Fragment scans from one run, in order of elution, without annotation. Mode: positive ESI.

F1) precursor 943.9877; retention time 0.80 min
large (33-100%) at m/z 609.845,642.659,651.749,665.716,721.908,794.638,834.634,871.492,943.974.
medium (8-33%) at m/z 395.291,650.876,665.506,685.620,753.450.

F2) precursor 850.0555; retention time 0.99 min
large (33-100%) at m/z 301.198,339.928,510.746,543.956,586.721,600.722,612.830,618.667,650.029,807.992,808.038,808.085,808.977,809.008.

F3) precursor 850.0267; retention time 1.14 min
large (33-100%) at m/z 204.928,451.689,608.663,687.730,719.341,795.687,808.011,821.691.
medium (8-33%) at m/z 491.082,599.879,628.662,663.702,676.012,807.853.

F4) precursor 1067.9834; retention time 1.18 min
large (33-100%) at m/z 144.066,147.953,164.987,174.981,176.973,185.044,195.996,266.946,356.403,789.993.
medium (8-33%) at m/z 712.626,944.026,1001.965,1003.914.

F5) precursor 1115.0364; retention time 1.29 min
large (33-100%) at m/z 194.035.
medium (8-33%) at m/z 76.068,77.893,107.964,187.857,188.828,195.033,196.031,198.118,204.019,711.300,740.224,743.046,881.677.

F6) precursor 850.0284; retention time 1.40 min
large (33-100%) at m/z 161.017,162.012,189.053,347.982,415.773,489.251,552.435,616.617,649.695,668.419,673.585,714.661,807.996,808.999.

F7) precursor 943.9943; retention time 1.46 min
large (33-100%) at m/z 943.993.
medium (8-33%) at m/z 132.989,135.001,171.061,432.938,454.812,524.133,563.655,577.805,579.580,606.427,627.765,756.745,845.641.

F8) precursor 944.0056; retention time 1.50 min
large (33-100%) at m/z 177.053,633.663,804.755,944.007.
medium (8-33%) at m/z 529.772,582.658,705.780,736.875,778.068,817.337,852.979,856.635,875.483,935.372.

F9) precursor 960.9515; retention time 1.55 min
large (33-100%) at m/z 107.966,553.790,561.929,563.646,916.000,958.013.
medium (8-33%) at m/z 220.251,477.222,543.734,678.604,726.998,830.028,922.988,925.557.

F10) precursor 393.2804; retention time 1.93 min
large (33-100%) at m/z 125.985,130.057,149.020,172.965,176.984,229.265,233.909,237.083,257.072,287.910,310.906,331.222,333.049,366.219.

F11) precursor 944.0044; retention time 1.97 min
large (33-100%) at m/z 257.079,279.192,305.204,365.435,413.255,492.881,504.899,517.016,625.272,625.754,644.642,756.586,789.959,792.744.

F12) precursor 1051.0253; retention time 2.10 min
large (33-100%) at m/z 129.053,148.975,153.002,158.971,159.971,160.961,289.163,354.802,492.709,591.788,740.863,852.856,943.972,944.017.

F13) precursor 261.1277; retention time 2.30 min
large (33-100%) at m/z 110.951,116.904,124.013,135.001,146.978,172.025,186.934,189.860,202.876,212.921,216.034,234.952,244.948,251.912.

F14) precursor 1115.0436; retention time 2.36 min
large (33-100%) at m/z 194.036,196.030.
medium (8-33%) at m/z 132.987,133.988,145.897,145.945,192.016,195.037,197.025,197.044,586.854,731.502,777.207,944.007.

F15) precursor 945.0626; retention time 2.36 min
large (33-100%) at m/z 134.998,391.027,393.019,454.901,511.811,552.714,563.107,570.715,576.702,643.949,650.414,686.697,720.775,736.614.

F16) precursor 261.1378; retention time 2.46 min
large (33-100%) at m/z 106.952,150.982,178.936,191.012,196.922,212.129,216.944,225.007,234.955,240.876,244.942,259.123.
medium (8-33%) at m/z 116.906,223.973.

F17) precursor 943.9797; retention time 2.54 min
large (33-100%) at m/z 215.117,368.960,544.977,551.257,569.372,632.667,659.467,673.280,675.650,694.589,779.765,822.535,872.308,943.977.

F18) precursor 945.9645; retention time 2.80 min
large (33-100%) at m/z 538.345,615.396,643.964,687.813,712.583,764.883,943.968,944.008.
medium (8-33%) at m/z 314.817,479.156,594.776,644.646,740.597,769.802.

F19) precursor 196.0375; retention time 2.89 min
large (33-100%) at m/z 111.956,139.952,149.024,151.939,169.075,174.023,174.973.
medium (8-33%) at m/z 136.021,156.962,157.891,170.028.

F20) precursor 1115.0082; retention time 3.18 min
large (33-100%) at m/z 194.037,196.029.
medium (8-33%) at m/z 113.068,192.803,195.039,197.035,223.991,540.780,697.805,735.951,838.573,838.856,846.903,945.016.

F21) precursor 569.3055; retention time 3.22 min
large (33-100%) at m/z 263.979,265.924,309.890,323.159,357.985,367.071,405.782,406.019,412.245,420.823,430.893,460.696,478.752,501.798.

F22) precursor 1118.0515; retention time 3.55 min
large (33-100%) at m/z 194.034,196.037.
medium (8-33%) at m/z 107.966,133.979,134.996,138.968,160.197,194.918,199.093,219.054,711.745,812.635,870.107,931.798.

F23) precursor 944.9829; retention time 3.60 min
large (33-100%) at m/z 159.062,199.093,419.263,501.781,547.445,575.982,752.354,787.810,804.647,831.191,831.593,847.667,857.112,944.976.

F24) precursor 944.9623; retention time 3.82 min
large (33-100%) at m/z 248.020,278.946,297.781,393.299,401.054,437.169,570.754,661.501,690.204,714.167,732.461,755.789,819.589,867.734.

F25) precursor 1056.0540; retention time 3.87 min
large (33-100%) at m/z 107.970,129.049,136.042,158.962,209.082,251.757,616.843,737.074,792.174,845.417,907.199,940.395,943.992,944.399.

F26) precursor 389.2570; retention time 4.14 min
large (33-100%) at m/z 152.115,154.086,176.942,185.114,216.943,233.071,389.260.
medium (8-33%) at m/z 149.024,273.848.

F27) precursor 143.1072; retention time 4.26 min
large (33-100%) at m/z 95.049,121.964,131.963.

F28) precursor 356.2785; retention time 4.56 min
large (33-100%) at m/z 123.120,146.099,168.130,169.888,170.036,174.898,178.989,182.924,185.894,231.861,235.076,261.092,294.926,356.278.

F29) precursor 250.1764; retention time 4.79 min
large (33-100%) at m/z 91.058,118.944,121.029,147.079,160.923,191.942,195.026,198.916,204.076,216.941.

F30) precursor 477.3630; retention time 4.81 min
large (33-100%) at m/z 250.178,251.181.
medium (8-33%) at m/z 95.865,104.119,125.060,148.830,153.054,242.800,263.124,295.193,308.126,392.878,472.063,475.304.

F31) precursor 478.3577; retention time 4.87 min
large (33-100%) at m/z 250.179,251.179.
medium (8-33%) at m/z 154.093,160.117,179.104,237.150,238.116,252.182,255.154,256.171,392.188,399.896,476.333,476.341.

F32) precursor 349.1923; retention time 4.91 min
large (33-100%) at m/z 105.076,229.042,235.140,306.846,349.192.
medium (8-33%) at m/z 216.905,238.179,258.880,282.053,289.180,347.184.

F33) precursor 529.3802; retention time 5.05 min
large (33-100%) at m/z 123.127,140.143,156.140,212.157,305.197,342.258,343.262,344.264,382.375,429.883,482.388,484.377,484.408.
medium (8-33%) at m/z 156.985.

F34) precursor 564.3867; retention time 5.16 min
large (33-100%) at m/z 137.097,158.964,193.087,193.192,277.794,298.921,303.047,341.168,349.225,350.929,393.299,464.789,544.290,564.379.

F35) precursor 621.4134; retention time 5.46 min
large (33-100%) at m/z 264.325,266.057,281.006,321.168,345.146,372.870,392.279,405.147,405.235,421.775,535.821,573.332,619.365,621.414.

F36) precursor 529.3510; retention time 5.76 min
large (33-100%) at m/z 92.927,147.120,167.911,220.939,240.913,261.134,302.923,342.253,351.786,375.239,398.852,401.975,442.206,449.115.

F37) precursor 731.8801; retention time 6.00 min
large (33-100%) at m/z 156.933,192.896,214.083,226.949,284.895,309.212,424.827,446.140,464.271,470.836,500.864,525.747,593.386,596.150.

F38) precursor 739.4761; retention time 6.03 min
large (33-100%) at m/z 135.003,211.097,217.087,226.967,242.913,288.906,334.949,383.912,393.777,397.145,525.378,548.259,737.501.
medium (8-33%) at m/z 410.156.

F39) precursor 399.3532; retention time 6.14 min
large (33-100%) at m/z 127.146,154.051,185.136,278.312,283.256,296.274,296.304,297.308,298.296,301.212,312.078,314.073,341.216.
medium (8-33%) at m/z 196.969.

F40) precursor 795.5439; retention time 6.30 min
large (33-100%) at m/z 183.921,243.938,332.882,505.047,594.070,618.608,795.548.
medium (8-33%) at m/z 262.292,324.297,369.804,437.177,451.833,583.369,682.656.

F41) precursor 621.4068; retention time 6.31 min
large (33-100%) at m/z 185.085,204.121,232.934,292.187,319.182,323.924,324.834,326.876,335.193,344.870,388.805,559.956,608.482,621.401.

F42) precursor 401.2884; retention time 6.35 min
large (33-100%) at m/z 189.090,237.931,242.118,283.263,283.296,284.266,289.883,302.943,399.339.
medium (8-33%) at m/z 136.063,140.961,336.195,380.304,398.370.

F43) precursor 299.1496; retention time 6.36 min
large (33-100%) at m/z 119.089,185.106,214.921,229.096,235.081,253.257,266.008,281.125,297.150.

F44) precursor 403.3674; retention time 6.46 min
large (33-100%) at m/z 283.262.
medium (8-33%) at m/z 90.955,95.086,162.828,190.949,213.932,228.943,230.897,257.034,284.262,284.272,340.683,387.250,401.190.

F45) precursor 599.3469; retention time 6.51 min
large (33-100%) at m/z 123.120,341.312,365.233,366.242,505.342,506.356,552.344,554.324.
medium (8-33%) at m/z 207.115,365.280,394.681,413.244,553.395,559.081.

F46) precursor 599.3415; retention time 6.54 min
large (33-100%) at m/z 194.094,226.118,299.049,323.145,330.912,365.235,365.269,412.233,420.767,504.860,505.353,547.060.
medium (8-33%) at m/z 320.260,552.348.

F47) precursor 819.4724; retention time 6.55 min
large (33-100%) at m/z 421.232.
medium (8-33%) at m/z 184.075,221.046,222.046,226.956,300.888,321.138,372.169,422.240,424.418,581.848,645.754,665.672,775.442.

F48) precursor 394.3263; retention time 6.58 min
large (33-100%) at m/z 163.031,165.030,178.992,195.079,225.042,236.160,250.182,261.105,309.288,327.229,352.850,370.408,392.315,394.330.

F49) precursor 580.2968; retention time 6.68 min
large (33-100%) at m/z 301.142.
medium (8-33%) at m/z 235.137,252.904,261.086,265.908,319.161,336.134,365.261,380.034,382.850,395.306,408.793,539.260,577.372.

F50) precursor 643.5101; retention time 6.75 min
large (33-100%) at m/z 107.966,213.156,245.225,261.237,262.251,262.917,264.263,339.155,396.180,518.484,519.500,519.512,520.510,640.412.

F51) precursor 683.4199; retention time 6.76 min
large (33-100%) at m/z 81.922,158.063,161.029,226.954,254.909,258.890,303.144,328.031,414.918,455.157,467.305,484.998,597.953,650.887.

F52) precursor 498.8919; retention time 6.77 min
large (33-100%) at m/z 100.084,121.116,158.966,204.053,344.788,368.861,401.238,497.310.
medium (8-33%) at m/z 145.103,203.128,224.977,226.953,273.145,359.062.

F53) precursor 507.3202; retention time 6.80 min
large (33-100%) at m/z 507.326.
medium (8-33%) at m/z 111.041,139.069,161.135,185.095,226.956,251.199,264.154,292.874,335.157,339.206,370.864,461.277,505.261.

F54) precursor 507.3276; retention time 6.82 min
large (33-100%) at m/z 507.326.
medium (8-33%) at m/z 145.103,159.127,184.077,186.907,216.098,243.118,280.939,349.143,393.311,421.227,422.220,475.308,505.349.

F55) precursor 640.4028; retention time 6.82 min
large (33-100%) at m/z 179.820,218.075,262.240,262.264,276.124,281.285,331.168,375.211,406.797,415.813,437.185,500.478,561.217,563.428.

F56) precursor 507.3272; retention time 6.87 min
large (33-100%) at m/z 507.327.
medium (8-33%) at m/z 171.079,222.920,262.153,308.903,310.818,331.193,381.177,412.204,422.215,424.207,483.706,504.282,505.340.

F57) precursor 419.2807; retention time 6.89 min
large (33-100%) at m/z 255.118,295.199,311.004,351.294,361.167,419.277.
medium (8-33%) at m/z 141.046,144.928,196.980,217.122,262.901,280.898,297.136,377.205.

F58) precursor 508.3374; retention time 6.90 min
large (33-100%) at m/z 142.937,176.109,204.067,215.085,243.115,250.128,301.177,305.117,331.852,368.822,371.162,373.176,422.223,508.336.

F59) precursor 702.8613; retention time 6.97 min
large (33-100%) at m/z 158.969,162.948,178.116,188.059,213.069,226.950,288.907,335.165,337.089,362.940,376.866,515.043,628.763,671.337.

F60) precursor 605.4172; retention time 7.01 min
large (33-100%) at m/z 205.005,235.123,239.117,251.205,253.831,258.225,288.927,362.817,373.254,390.862,496.140,510.243,534.868,556.414.

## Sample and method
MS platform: maXis
Study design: Coral-associated Pseudoalteromonas isolate from Montastraea annularis was profiled by mass spectrometry.
Sample: method: maXis instrument; run type: blank
Title: Coral microbial isolate PF 2ta6
